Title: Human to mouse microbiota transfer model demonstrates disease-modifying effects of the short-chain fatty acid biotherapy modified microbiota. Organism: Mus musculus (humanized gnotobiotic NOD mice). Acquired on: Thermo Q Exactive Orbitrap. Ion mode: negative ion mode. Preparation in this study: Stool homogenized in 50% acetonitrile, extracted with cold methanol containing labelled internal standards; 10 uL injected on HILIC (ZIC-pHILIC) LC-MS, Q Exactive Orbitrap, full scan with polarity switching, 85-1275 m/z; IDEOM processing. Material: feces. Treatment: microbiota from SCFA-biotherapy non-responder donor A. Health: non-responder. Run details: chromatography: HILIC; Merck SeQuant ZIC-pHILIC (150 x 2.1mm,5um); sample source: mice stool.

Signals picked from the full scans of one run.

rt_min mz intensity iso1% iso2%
8.20 250.0835 2.7e5 - -
8.20 334.0933 2.5e5 - -
8.22 311.1043 6.6e5 - -
8.22 405.2501 5.1e5 - -
8.22 278.1151 4.8e5 - -
8.22 188.0023 3.6e5 - -
8.22 302.1246 3.5e5 - -
8.22 399.2720 3.4e5 - -
8.22 314.0874 3.3e5 - -
8.22 181.0981 3.0e5 - -
8.22 168.0302 2.9e5 - -
8.23 162.0559 9.1e5 - -
8.23 232.0471 7.9e5 - -
8.23 254.1146 5.3e5 - -
8.23 271.0940 5.0e5 - -
8.23 197.0649 3.5e5 - -
8.23 296.0775 3.0e5 - -
8.23 140.0351 3.0e5 - -
8.23 369.1188 2.9e5 - -
8.25 115.0400 1.6e6 - -
8.25 167.0348 1.6e6 - -
8.25 280.2363 9.3e5 - -
8.25 158.0458 4.5e5 - -
8.25 218.0128 4.2e5 - -
8.25 205.0174 4.2e5 - -
8.25 185.0092 3.6e5 - -
8.25 267.0181 3.3e5 - -
8.25 247.0607 3.3e5 - -
8.25 370.1144 3.1e5 - -
8.25 356.0959 2.4e5 - -
8.26 145.0141 1.6e6 - -
8.26 211.0281 8.4e5 - -
8.26 161.0682 6.6e5 - -
8.26 161.0272 6.0e5 - -
8.26 288.0810 5.3e5 - -
8.26 513.3287 4.5e5 - -
8.26 176.0751 4.3e5 - -
8.26 152.0716 4.0e5 - -
8.26 372.1289 3.5e5 - -
8.26 161.0179 2.9e5 - -
8.26 237.0770 2.8e5 - -
8.26 291.0717 2.4e5 - -
8.28 163.0069 5.4e5 - -
8.28 152.0353 3.8e5 - -
8.28 274.0751 3.4e5 - -
8.28 160.9916 3.3e5 - -
8.28 223.0721 3.3e5 - -
8.28 457.3685 3.1e5 - -
8.28 317.0337 3.1e5 - -
8.28 325.1405 3.0e5 - -
8.28 113.0607 2.9e5 - -
8.28 294.0619 2.5e5 - -
8.29 301.0364 3.9e5 - -
8.29 358.1983 3.3e5 - -
8.29 281.1135 3.2e5 - -
8.29 344.1333 3.0e5 - -
8.29 504.2929 2.9e5 - -
8.29 304.6146 2.9e5 - -
8.29 111.0450 2.8e5 - -
8.29 136.0404 2.2e5 - -
8.29 273.1340 2.2e5 - -
8.31 298.0694 1.2e6 - -
8.31 295.1303 1.1e6 - -
8.31 399.0829 5.5e5 - -
8.31 598.1485 4.3e5 - -
8.31 331.0831 4.2e5 - -
8.31 185.0817 3.6e5 - -
8.31 239.0672 3.0e5 - -
8.32 276.1097 7.0e5 - -
8.32 126.0672 5.4e5 - -
8.32 260.9589 5.4e5 - -
8.32 258.9610 4.4e5 - -
8.32 219.1066 3.8e5 - -
8.32 127.0036 3.7e5 - -
8.32 237.0879 2.8e5 - -
8.32 170.0458 2.7e5 - -
8.32 329.1827 2.4e5 - -
8.32 323.0970 2.2e5 - -
8.34 350.1835 3.5e5 - -
8.34 279.0874 2.8e5 - -
8.34 450.1397 2.7e5 - -
8.34 377.1551 2.6e5 - -
8.34 195.0329 2.6e5 - -
8.34 253.1193 2.3e5 - -
8.35 161.0574 1.1e6 - -
8.35 376.1516 5.6e5 - -
8.35 229.0819 3.9e5 - -
8.35 131.0712 3.0e5 - -
8.35 251.1129 2.8e5 - -
8.35 274.0931 2.7e5 - -
8.35 371.2180 2.5e5 - -
8.37 371.2661 1.2e6 - -
8.37 141.0193 1.0e6 - -
8.37 197.0566 3.6e5 - -
8.37 367.1511 2.2e5 - -
8.38 123.9020 1.1e6 - -
8.38 161.0314 8.6e5 - -
8.38 379.1752 5.3e5 - -
8.38 378.1779 5.2e5 - -
8.38 226.0179 4.3e5 - -
8.38 343.1506 4.1e5 - -
8.38 285.1319 3.5e5 - -
8.38 241.0354 3.1e5 - -
8.38 287.1253 2.9e5 - -
8.38 161.0818 2.9e5 - -
8.38 349.1405 2.3e5 - -
8.40 299.0765 6.2e5 - -
8.40 379.1020 3.2e5 - -
8.40 276.1451 2.7e5 - -
8.41 289.0644 9.8e5 36 -
8.41 155.0714 9.2e5 - -
8.41 97.0294 3.6e5 - -
8.43 216.0511 1.3e6 - -
8.43 103.0400 1.3e6 - -
8.43 300.1084 5.2e5 - -
8.43 300.0725 4.4e5 - -
8.43 233.0124 4.0e5 - -
8.43 186.0488 3.3e5 - -
8.43 181.0981 2.6e5 - -
8.44 579.1346 6.9e5 - -
8.44 386.1453 4.2e5 - -
8.44 343.1294 2.8e5 - -
8.44 229.1190 2.4e5 - -
8.46 385.1135 1.6e6 22 -
8.46 169.0141 4.6e5 - -
8.46 161.0716 3.5e5 - -
8.46 276.0738 3.4e5 - -
8.46 244.0461 3.3e5 - -
8.47 315.1675 4.0e5 - -
8.47 176.0386 3.6e5 - -
8.47 191.0923 3.0e5 - -
8.47 335.0781 2.5e5 - -
8.47 278.1020 2.5e5 - -
8.47 267.0981 2.4e5 - -
8.47 265.1190 2.2e5 - -
8.49 183.0297 1.3e6 - -
8.49 383.1269 5.0e5 - -
8.49 157.0697 3.3e5 - -
8.49 303.1082 3.2e5 - -
8.49 326.0882 3.0e5 - -
8.50 212.0929 1.9e6 - -
8.50 267.1234 3.2e5 - -
8.50 297.1093 3.1e5 - -
8.50 382.1143 2.9e5 - -
8.50 337.0921 2.3e5 - -
8.52 190.0729 7.5e5 - -
8.52 136.9913 7.1e5 - -
8.52 306.1193 3.2e5 - -
8.52 191.0826 3.0e5 - -
8.52 389.1078 2.9e5 - -
8.52 184.0251 2.7e5 - -
8.52 253.2172 2.6e5 - -
8.52 85.0294 2.3e5 - -
8.53 275.1253 3.4e5 - -
8.53 333.1088 3.3e5 - -
8.53 237.0772 2.5e5 - -
8.53 327.1080 2.4e5 - -
8.55 192.0673 2.3e6 10 -
8.55 249.0877 9.7e5 - -
8.55 178.0509 4.1e5 - -
8.55 337.1402 3.8e5 - -
8.55 260.0863 3.4e5 - -
8.55 370.1141 3.1e5 - -
8.55 228.0511 2.9e5 - -
8.55 245.1030 2.8e5 - -
8.55 126.9529 2.8e5 - -
8.55 210.0877 2.6e5 - -
8.55 237.0075 2.5e5 - -
8.55 210.0158 2.5e5 - -
8.55 281.0335 2.3e5 - -
8.57 232.0836 1.9e6 - -
8.57 243.0985 4.5e5 - -
8.57 248.0782 3.8e5 - -
8.57 283.0463 3.1e5 - -
8.57 309.1458 3.1e5 - -
8.58 142.0509 1.7e6 - -
8.58 206.9968 8.4e5 - -
8.58 270.1108 7.1e5 - -
8.58 219.0875 6.0e5 - -
8.58 262.1196 4.8e5 - -
8.58 290.0670 4.5e5 - -
8.58 111.0087 4.2e5 - -
8.58 381.1311 3.8e5 - -
8.58 339.1196 3.6e5 - -
8.58 108.0454 3.6e5 - -
8.58 369.1182 2.5e5 - -
8.58 248.1141 2.3e5 - -
8.60 373.1767 2.4e6 25 -
8.60 217.0829 1.1e6 - -
8.60 333.0284 5.4e5 - -
8.60 219.0064 4.8e5 - -
8.60 306.1461 4.8e5 - -
8.60 157.0869 4.5e5 - -
8.60 255.0710 4.3e5 - -
8.60 293.1141 4.1e5 - -
8.60 210.0407 3.4e5 - -
8.60 253.0830 2.7e5 - -
8.61 385.1427 9.2e5 - -
8.61 215.0671 8.6e5 - -
8.61 238.0830 6.5e5 - -
